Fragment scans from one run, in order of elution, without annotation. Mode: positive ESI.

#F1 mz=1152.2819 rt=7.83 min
239.0952(21)|299.0614(37)|300.0615(28)|
301.0598(31)|355.0695(72)|356.0671(52)|
357.0670(65)|358.0664(22)|359.0258(50)|
371.0997(70)|372.1050(37)|373.0851(39)|
374.0912(20)|429.0867(48)|430.0860(35)|
431.0891(28)|446.1207(22)|1152.2845(100)

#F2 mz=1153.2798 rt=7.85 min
223.0625(25)|299.0614(35)|301.0585(13)|
355.0700(57)|356.0725(29)|357.0656(32)|
358.0684(23)|359.0287(29)|359.0660(15)|
360.0301(23)|361.0247(19)|371.1057(14)|
372.1019(19)|373.0891(19)|374.0992(14)|
431.0821(16)|1151.2808(100)|1153.2837(97)

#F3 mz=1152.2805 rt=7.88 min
299.0636(42)|300.0634(17)|301.0602(32)|
355.0695(62)|356.0685(37)|357.0704(48)|
358.0705(20)|359.0294(32)|360.0240(17)|
361.0258(22)|371.1032(46)|372.1034(34)|
373.0949(36)|429.0896(38)|430.0869(24)|
431.0882(23)|446.1256(19)|1152.2816(100)

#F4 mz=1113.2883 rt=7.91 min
167.0572(46)|225.0431(44)|239.0944(91)|
240.0977(27)|295.1018(19)|299.0598(100)|
300.0618(19)|355.0696(92)|356.0732(29)|
357.0647(15)|359.0281(69)|360.0304(20)|
361.0233(21)|373.0774(16)|415.0417(31)|
429.0894(57)|430.0852(18)|431.0844(21)

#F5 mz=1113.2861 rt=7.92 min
167.0559(64)|225.0414(41)|226.0447(16)|
239.0954(100)|240.0934(24)|295.1038(17)|
299.0621(62)|300.0634(24)|301.0543(17)|
355.0697(69)|356.0692(43)|357.0699(20)|
359.0282(58)|360.0302(15)|373.0777(14)|
415.0378(19)|429.0916(34)|430.0896(22)

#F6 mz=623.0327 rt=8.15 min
287.9485(5)|289.9423(8)|331.9556(11)|
351.9596(12)|353.9563(7)|393.9702(25)|
395.9661(6)|413.9752(17)|415.9738(13)|
455.9866(21)|457.9781(6)|475.9950(24)|
477.9897(37)|478.9920(5)|540.0072(100)|
541.0079(10)|558.0166(33)|623.0318(94)

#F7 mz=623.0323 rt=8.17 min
289.9433(8)|331.9535(15)|333.9519(5)|
351.9603(12)|353.9568(6)|373.9652(5)|
393.9713(28)|413.9771(18)|415.9745(15)|
455.9868(22)|457.9839(9)|475.9939(25)|
477.9892(44)|540.0063(100)|541.0078(14)|
558.0165(35)|559.0197(5)|623.0318(97)

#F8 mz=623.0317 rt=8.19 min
287.9481(5)|289.9413(6)|331.9544(12)|
351.9604(10)|353.9589(5)|373.9622(5)|
393.9705(24)|413.9778(17)|415.9732(16)|
455.9877(23)|457.9830(7)|475.9937(27)|
477.9895(40)|478.9877(5)|540.0064(100)|
541.0079(13)|558.0184(34)|623.0319(91)

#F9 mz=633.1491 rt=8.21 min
223.0623(19)|225.0573(14)|227.0407(8)|
285.0112(8)|286.0125(8)|287.0088(8)|
299.0635(27)|300.0602(9)|301.0587(23)|
302.0581(9)|355.0682(9)|356.0648(15)|
357.0654(29)|358.0702(11)|359.0603(7)|
361.0279(12)|362.0205(7)|633.1489(100)

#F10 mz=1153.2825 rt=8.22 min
239.0953(9)|299.0610(24)|301.0598(9)|
355.0698(42)|356.0707(29)|357.0665(33)|
358.0688(13)|359.0277(18)|360.0276(9)|
371.1001(29)|372.1037(20)|373.0966(24)|
374.0957(10)|429.0898(17)|430.0908(10)|
431.0836(20)|1151.2771(78)|1153.2782(100)

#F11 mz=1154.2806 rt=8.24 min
299.0626(10)|355.0700(17)|356.0711(18)|
357.0708(20)|358.0717(9)|359.0262(11)|
361.0256(11)|371.0997(18)|372.0967(10)|
373.0926(15)|374.0942(8)|430.0906(10)|
431.0864(17)|432.0915(7)|446.1230(7)|
1151.2795(77)|1152.2786(100)|1154.2816(80)

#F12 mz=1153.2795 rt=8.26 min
299.0626(26)|300.0621(17)|301.0585(11)|
355.0673(47)|356.0706(38)|357.0659(40)|
358.0679(16)|359.0290(25)|361.0263(18)|
371.0989(35)|372.1012(16)|373.0964(32)|
429.0922(20)|430.0887(15)|431.0846(29)|
447.1180(17)|1151.2786(87)|1153.2839(100)

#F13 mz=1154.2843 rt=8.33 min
225.0434(12)|299.0641(18)|355.0717(27)|
356.0706(28)|357.0656(23)|358.0685(12)|
359.0257(11)|361.0245(14)|371.1016(20)|
372.1054(10)|373.0931(18)|374.0920(10)|
430.0892(13)|431.0888(14)|448.1217(10)|
1151.2805(69)|1152.2803(100)|1154.2795(63)

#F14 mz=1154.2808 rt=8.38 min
167.0557(13)|299.0597(15)|301.0611(18)|
355.0682(30)|356.0702(32)|357.0690(30)|
358.0673(21)|360.0356(13)|371.0999(22)|
372.0988(9)|373.0956(32)|374.0879(15)|
429.0835(17)|430.0898(12)|431.0871(23)|
1151.2775(90)|1152.2863(100)|1154.2812(84)

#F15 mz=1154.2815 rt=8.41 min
300.0621(15)|301.0627(16)|355.0697(27)|
356.0705(27)|357.0690(35)|358.0620(15)|
359.0262(14)|371.0980(18)|372.0945(14)|
373.0962(18)|374.0957(13)|375.0878(15)|
430.0883(15)|431.0843(18)|432.0855(13)|
1151.2809(72)|1152.2859(100)|1154.2754(80)

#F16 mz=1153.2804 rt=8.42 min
299.0634(40)|301.0594(27)|355.0687(61)|
356.0699(47)|357.0682(58)|358.0664(18)|
359.0288(18)|361.0265(22)|371.1021(30)|
372.1020(34)|373.0967(33)|374.0909(23)|
429.0875(26)|430.0860(33)|431.0896(30)|
445.1198(18)|1151.2822(96)|1153.2816(100)

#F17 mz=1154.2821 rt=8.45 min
299.0632(9)|355.0725(22)|356.0710(28)|
357.0657(20)|358.0691(11)|359.0690(10)|
361.0259(11)|362.0304(9)|371.0975(15)|
372.1046(18)|373.1013(20)|374.0958(11)|
429.0852(15)|431.0869(17)|447.1232(15)|
1151.2832(57)|1152.2834(100)|1154.2825(51)

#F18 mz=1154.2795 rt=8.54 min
299.0607(17)|300.0683(11)|355.0673(25)|
356.0755(29)|357.0680(26)|358.0676(22)|
359.0297(20)|359.0613(14)|371.1009(29)|
372.1051(15)|373.0929(27)|374.0957(13)|
431.0832(17)|447.1182(17)|448.1227(12)|
1151.2850(66)|1152.2804(100)|1154.2800(80)

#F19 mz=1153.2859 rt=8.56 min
223.0650(23)|299.0626(38)|301.0603(24)|
355.0697(75)|356.0718(65)|357.0682(66)|
359.0258(32)|360.0302(39)|371.0995(36)|
372.1023(45)|373.0995(47)|374.0966(22)|
429.0944(25)|430.0926(25)|431.0931(25)|
447.1174(25)|1151.2787(88)|1153.2782(100)

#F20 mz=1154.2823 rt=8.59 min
299.0620(33)|300.0622(15)|301.0547(24)|
355.0726(38)|356.0728(32)|357.0652(40)|
358.0697(24)|360.0341(14)|361.0267(17)|
371.1054(25)|372.1059(14)|373.0979(35)|
431.0865(21)|447.1388(13)|504.1073(13)|
1151.2775(90)|1152.2888(100)|1154.2817(65)

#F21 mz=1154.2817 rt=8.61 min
239.0978(27)|299.0701(28)|300.0660(21)|
301.0578(21)|355.0662(39)|356.0695(56)|
357.0689(50)|358.0679(33)|359.0268(24)|
361.0274(19)|371.0969(24)|373.1009(21)|
429.0887(17)|430.0792(19)|446.1150(21)|
1151.2844(86)|1152.2748(100)|1154.2749(79)

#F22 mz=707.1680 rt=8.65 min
167.0613(10)|223.0658(14)|225.0402(14)|
227.0387(10)|287.0011(8)|299.0662(14)|
342.0232(8)|355.0637(16)|356.0726(15)|
357.0688(24)|359.0221(11)|359.0652(9)|
360.0320(16)|361.0273(14)|372.0984(7)|
373.0913(10)|607.3869(7)|707.1646(100)

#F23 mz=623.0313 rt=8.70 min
269.9390(5)|287.9480(4)|289.9434(6)|
331.9544(12)|351.9606(7)|353.9555(6)|
393.9714(25)|395.9648(5)|413.9764(18)|
415.9720(17)|455.9871(18)|457.9830(6)|
475.9935(26)|477.9893(41)|540.0065(100)|
541.0095(11)|558.0164(31)|623.0324(89)

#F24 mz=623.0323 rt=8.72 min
269.9360(6)|287.9475(5)|289.9426(8)|
331.9548(12)|351.9609(10)|373.9637(5)|
393.9713(21)|413.9773(16)|415.9721(16)|
455.9873(21)|457.9839(7)|475.9944(24)|
477.9903(39)|478.9862(5)|540.0071(100)|
541.0081(11)|558.0178(32)|623.0326(85)

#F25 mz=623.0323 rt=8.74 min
289.9426(7)|290.9268(5)|291.9399(5)|
331.9538(12)|351.9609(8)|353.9560(5)|
373.9635(5)|393.9706(24)|413.9769(15)|
415.9740(12)|455.9880(19)|457.9829(7)|
475.9949(22)|477.9905(38)|540.0064(100)|
541.0074(11)|558.0187(34)|623.0329(83)

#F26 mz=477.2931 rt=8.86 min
147.1158(15)|151.0752(17)|152.1081(6)|
165.0553(13)|167.0688(19)|177.1283(5)|
252.1329(5)|253.0431(100)|254.0478(7)|
271.0586(15)|309.1039(79)|310.1093(23)|
327.1198(9)|333.2155(5)|361.2759(5)|
365.1634(21)|366.1723(7)|374.3058(5)

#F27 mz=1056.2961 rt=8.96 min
149.0441(11)|167.0563(44)|225.0415(38)|
239.0945(100)|240.0937(14)|241.0928(10)|
281.0503(11)|299.0624(67)|300.0583(14)|
355.0710(89)|356.0703(25)|357.0677(19)|
359.0229(32)|369.1284(16)|374.0829(12)|
429.0899(25)|430.0919(9)|503.1058(19)

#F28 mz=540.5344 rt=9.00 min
109.1018(10)|127.8637(5)|210.0133(5)|
232.9632(4)|245.0366(5)|256.2646(51)|
257.2713(12)|274.2740(6)|281.2918(20)|
282.2798(100)|283.2752(38)|284.2901(24)|
300.3063(8)|311.2921(57)|312.2956(6)|
313.2969(5)|356.0924(5)|540.5298(36)

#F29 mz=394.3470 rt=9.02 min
134.0985(19)|136.1048(4)|155.0856(3)|
189.0873(3)|213.1133(4)|224.1970(5)|
322.2544(4)|323.2647(9)|394.3440(100)

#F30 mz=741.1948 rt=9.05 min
147.0677(9)|149.0473(11)|167.0545(50)|
225.0439(38)|239.0965(55)|241.0907(8)|
281.0520(14)|285.0118(18)|299.0617(100)|
300.0639(23)|301.0580(16)|341.0183(10)|
344.9756(13)|355.0718(27)|359.0303(56)|
360.0288(12)|361.0337(9)|415.0429(15)

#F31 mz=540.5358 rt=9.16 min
159.0805(5)|164.9177(6)|198.1485(6)|
239.0927(6)|256.2628(91)|257.2701(17)|
274.2668(6)|281.2959(27)|282.2785(100)|
283.2308(5)|283.2672(16)|284.2928(18)|
299.3003(8)|311.2959(59)|312.3004(13)|
313.0684(6)|369.0650(5)|540.5337(55)

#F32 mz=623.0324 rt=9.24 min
287.9453(7)|289.9432(8)|291.9395(7)|
329.9578(6)|331.9519(16)|351.9609(8)|
393.9718(26)|395.9649(7)|413.9759(14)|
415.9741(17)|455.9877(26)|457.9835(7)|
475.9929(28)|477.9906(50)|540.0057(100)|
541.0085(15)|558.0176(39)|623.0334(92)

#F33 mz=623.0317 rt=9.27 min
289.9425(8)|331.9539(14)|333.9483(5)|
351.9602(8)|353.9553(5)|373.9669(5)|
393.9708(24)|395.9647(5)|413.9775(16)|
415.9736(14)|455.9890(21)|457.9846(6)|
475.9926(20)|477.9893(37)|540.0069(100)|
541.0089(13)|558.0192(28)|623.0327(89)

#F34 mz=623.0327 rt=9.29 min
269.9345(5)|287.9483(5)|289.9415(9)|
290.9287(6)|331.9538(11)|351.9591(10)|
393.9711(21)|413.9775(16)|415.9729(13)|
455.9872(19)|457.9871(7)|475.9938(23)|
477.9893(38)|540.0059(100)|541.0084(10)|
558.0160(29)|559.0148(6)|623.0322(81)

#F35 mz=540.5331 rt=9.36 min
102.0958(8)|185.0231(5)|241.1457(6)|
250.9332(7)|256.2638(75)|281.2977(14)|
282.2800(100)|283.2580(19)|283.2833(40)|
284.2921(41)|299.0755(8)|300.9590(6)|
311.2959(70)|312.2912(9)|313.2855(5)|
387.9387(6)|466.0934(6)|540.5349(36)

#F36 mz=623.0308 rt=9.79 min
289.9445(7)|311.9454(9)|331.9561(12)|
333.9457(10)|351.9618(8)|391.9730(8)|
393.9696(37)|413.9777(21)|415.9705(14)|
455.9871(24)|457.9821(7)|475.9919(29)|
477.9878(46)|540.0079(100)|541.0070(16)|
558.0131(33)|559.0222(7)|623.0334(82)

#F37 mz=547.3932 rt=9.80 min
138.1409(8)|168.0489(5)|193.0117(100)|
211.0189(13)|223.0589(9)|227.0490(7)|
305.1367(59)|306.1442(14)|308.2673(6)|
323.1333(5)|353.0543(5)|371.0497(14)|
505.0261(5)|545.3170(7)|545.3983(11)

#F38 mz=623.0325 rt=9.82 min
125.9909(6)|289.9416(10)|291.9395(8)|
292.9217(6)|331.9551(8)|351.9596(6)|
353.9571(12)|371.9624(6)|393.9688(21)|
413.9765(16)|415.9723(19)|455.9888(20)|
475.9938(32)|477.9884(38)|540.0055(100)|
541.0093(12)|558.0167(38)|623.0328(90)

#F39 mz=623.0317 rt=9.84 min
269.9351(7)|287.9460(7)|289.9422(11)|
290.9247(7)|331.9540(22)|333.9498(7)|
351.9604(14)|353.9590(7)|393.9724(22)|
413.9760(16)|415.9737(17)|455.9844(18)|
475.9944(25)|477.9895(33)|540.0065(100)|
541.0135(14)|558.0199(28)|623.0300(88)

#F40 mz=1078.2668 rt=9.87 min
223.0647(36)|299.0641(39)|300.0663(19)|
301.0585(28)|355.0701(100)|356.0721(46)|
357.0684(52)|358.0674(24)|359.0313(36)|
360.0311(20)|361.0256(32)|371.0978(44)|
373.0993(34)|374.0904(24)|429.0870(42)|
431.0856(22)|445.1189(24)|1078.2739(37)

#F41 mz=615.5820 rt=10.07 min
140.9743(6)|176.1342(5)|205.0488(6)|
227.2041(6)|285.0137(9)|287.0128(6)|
303.0200(7)|337.1322(7)|356.0826(7)|
357.0694(7)|613.3371(7)|615.5756(100)

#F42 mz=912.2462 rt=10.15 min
167.0560(71)|225.0408(59)|239.0965(97)|
240.0954(50)|241.0956(62)|299.0635(99)|
300.0626(59)|301.0612(42)|355.0716(100)|
356.0706(73)|357.0688(88)|358.0696(32)|
359.0311(48)|360.0269(46)|361.0258(66)|
429.0916(45)|430.0887(50)|431.0863(73)

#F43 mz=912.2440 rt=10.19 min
167.0550(53)|225.0418(37)|239.0944(100)|
240.0948(51)|241.0921(37)|299.0612(54)|
300.0617(43)|301.0609(46)|355.0703(79)|
356.0706(52)|357.0676(81)|359.0276(56)|
360.0258(37)|361.0266(52)|429.0884(35)|
430.0904(49)|431.0864(55)|432.0871(36)

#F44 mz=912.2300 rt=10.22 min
167.0565(61)|225.0424(50)|239.0962(100)|
240.0965(49)|241.0928(45)|299.0616(66)|
300.0610(34)|301.0594(56)|355.0689(78)|
356.0699(53)|357.0695(84)|359.0285(47)|
360.0283(41)|361.0292(52)|429.0830(28)|
430.0890(41)|431.0876(50)|912.2174(31)

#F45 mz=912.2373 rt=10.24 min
167.0557(55)|225.0431(47)|239.0942(100)|
240.0974(56)|241.0946(52)|299.0640(62)|
301.0598(73)|355.0681(97)|356.0701(85)|
357.0679(86)|358.0677(40)|359.0286(76)|
360.0280(49)|361.0247(73)|429.0873(45)|
430.0890(53)|431.0861(72)|432.0858(40)

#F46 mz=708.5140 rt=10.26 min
105.0732(2)|327.0862(3)|439.1992(25)|
440.2023(4)|495.2676(78)|496.2701(39)|
497.2720(6)|551.3285(100)|552.3346(31)|
553.3414(6)|554.3400(4)|607.3889(78)|
608.3925(29)|609.3939(11)|663.4533(46)|
664.4584(24)|665.4605(4)|705.5945(3)

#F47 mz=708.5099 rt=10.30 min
383.1373(2)|439.2029(26)|440.2078(4)|
495.2661(100)|496.2716(28)|497.2665(6)|
551.3273(93)|552.3298(35)|553.3393(6)|
607.3896(74)|608.3927(25)|609.4011(5)|
663.4514(32)|664.4572(17)|665.4592(3)|
708.5125(2)

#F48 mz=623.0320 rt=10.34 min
204.9742(11)|289.9464(15)|290.9250(9)|
329.9624(12)|331.9537(22)|351.9612(12)|
353.9541(8)|373.9632(10)|393.9695(30)|
413.9745(15)|415.9738(16)|455.9843(11)|
475.9953(19)|477.9886(47)|540.0059(100)|
541.0083(15)|558.0127(46)|623.0309(66)

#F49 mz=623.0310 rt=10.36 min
287.9511(7)|290.9272(6)|329.9560(8)|
331.9502(8)|333.9529(7)|351.9561(9)|
373.9680(7)|393.9692(22)|411.9812(8)|
413.9759(14)|415.9723(10)|455.9879(14)|
475.9989(15)|477.9903(26)|540.0046(100)|
541.0062(10)|558.0186(24)|623.0342(45)

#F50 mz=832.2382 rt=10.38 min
167.0540(29)|225.0416(26)|239.0950(85)|
240.0965(12)|281.0492(19)|285.0104(14)|
299.0605(90)|300.0620(14)|301.0562(11)|
303.0180(12)|355.0694(100)|356.0701(30)|
357.0674(21)|359.0275(27)|373.0847(12)|
415.0349(21)|418.9964(13)|429.0869(13)

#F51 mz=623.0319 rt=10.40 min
123.9952(8)|212.9135(10)|331.9557(18)|
333.9485(8)|350.9515(8)|351.9551(8)|
353.9468(8)|354.9390(8)|393.9732(18)|
413.9715(16)|415.9800(17)|455.9844(22)|
476.0005(22)|477.9923(40)|540.0072(100)|
541.0103(12)|558.0146(36)|623.0298(75)

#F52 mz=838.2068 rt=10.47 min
167.0566(44)|225.0436(32)|239.0943(100)|
240.0971(36)|241.0938(41)|299.0619(94)|
300.0633(55)|301.0602(74)|302.0607(22)|
355.0691(89)|356.0704(81)|357.0681(96)|
358.0685(51)|359.0287(26)|360.0284(21)|
361.0267(30)|417.0352(22)|838.1968(52)

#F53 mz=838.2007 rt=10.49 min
167.0555(49)|225.0424(31)|239.0949(86)|
240.0959(35)|241.0917(37)|285.0099(21)|
299.0612(75)|300.0637(45)|301.0595(51)|
355.0699(81)|356.0707(67)|357.0683(100)|
358.0688(36)|359.0284(22)|360.0289(24)|
361.0294(33)|417.0336(19)|838.1976(33)

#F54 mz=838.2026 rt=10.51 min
167.0560(56)|225.0423(29)|239.0952(87)|
240.0962(50)|241.0925(37)|299.0616(75)|
300.0611(47)|301.0603(61)|302.0638(21)|
355.0712(70)|356.0703(67)|357.0686(100)|
358.0684(42)|359.0287(29)|360.0313(21)|
361.0261(28)|417.0351(26)|838.1974(40)

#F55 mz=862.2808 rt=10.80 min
181.0728(5)|225.0515(3)|226.0415(5)|
237.0785(100)|238.0821(33)|239.0755(14)|
240.0699(3)|241.0591(4)|299.2242(3)|
302.0582(3)|311.0902(6)|312.1038(5)|
453.2466(3)

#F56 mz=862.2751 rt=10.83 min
223.0628(7)|225.0444(3)|237.0799(100)|
238.0812(20)|239.0783(13)|240.0944(4)|
285.0137(3)|312.0953(3)|369.1205(3)|
459.2034(3)

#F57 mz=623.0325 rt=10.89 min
105.9838(11)|167.0560(19)|290.0134(12)|
290.9288(18)|311.9441(12)|331.9463(19)|
332.9394(12)|349.9655(14)|373.9664(14)|
393.9720(39)|413.9677(25)|415.9708(30)|
433.9797(12)|455.9953(34)|477.9900(67)|
540.0068(100)|558.0122(40)|623.0338(78)

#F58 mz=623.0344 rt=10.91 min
125.9921(23)|167.0553(14)|287.9421(11)|
290.9218(12)|331.9503(16)|351.9693(17)|
373.9632(15)|393.9691(24)|413.9812(19)|
415.9764(25)|455.9885(23)|476.0029(27)|
477.9882(76)|538.0170(11)|540.0082(100)|
541.0052(21)|558.0161(41)|623.0352(61)

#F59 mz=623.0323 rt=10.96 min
123.9931(10)|270.9762(11)|274.9331(12)|
289.9436(22)|331.9554(12)|333.9499(17)|
352.9505(9)|353.9577(10)|393.9728(20)|
413.9691(12)|415.9653(20)|455.9966(15)|
475.9944(24)|477.9934(27)|540.0038(79)|
558.0156(34)|559.0186(11)|623.0342(100)

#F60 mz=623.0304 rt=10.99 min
158.9591(8)|206.9732(11)|289.9423(16)|
299.0631(9)|331.9651(11)|333.9583(10)|
351.9651(9)|393.9630(21)|413.9746(22)|
415.9639(10)|455.9826(15)|475.9882(17)|
477.9887(33)|496.0208(11)|540.0068(100)|
541.0129(11)|558.0201(23)|623.0250(74)

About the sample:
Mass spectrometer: maXis
This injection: material: standard mix: sulfamethazine, sulfamethizole, sulfachloropyridazine, sulfadimethoxine, amitriptyline, coumarin; run type: standard; extract: methanol (100%); method: C18 reversed phase LC, maXis Q-TOF, ESI positive
Title: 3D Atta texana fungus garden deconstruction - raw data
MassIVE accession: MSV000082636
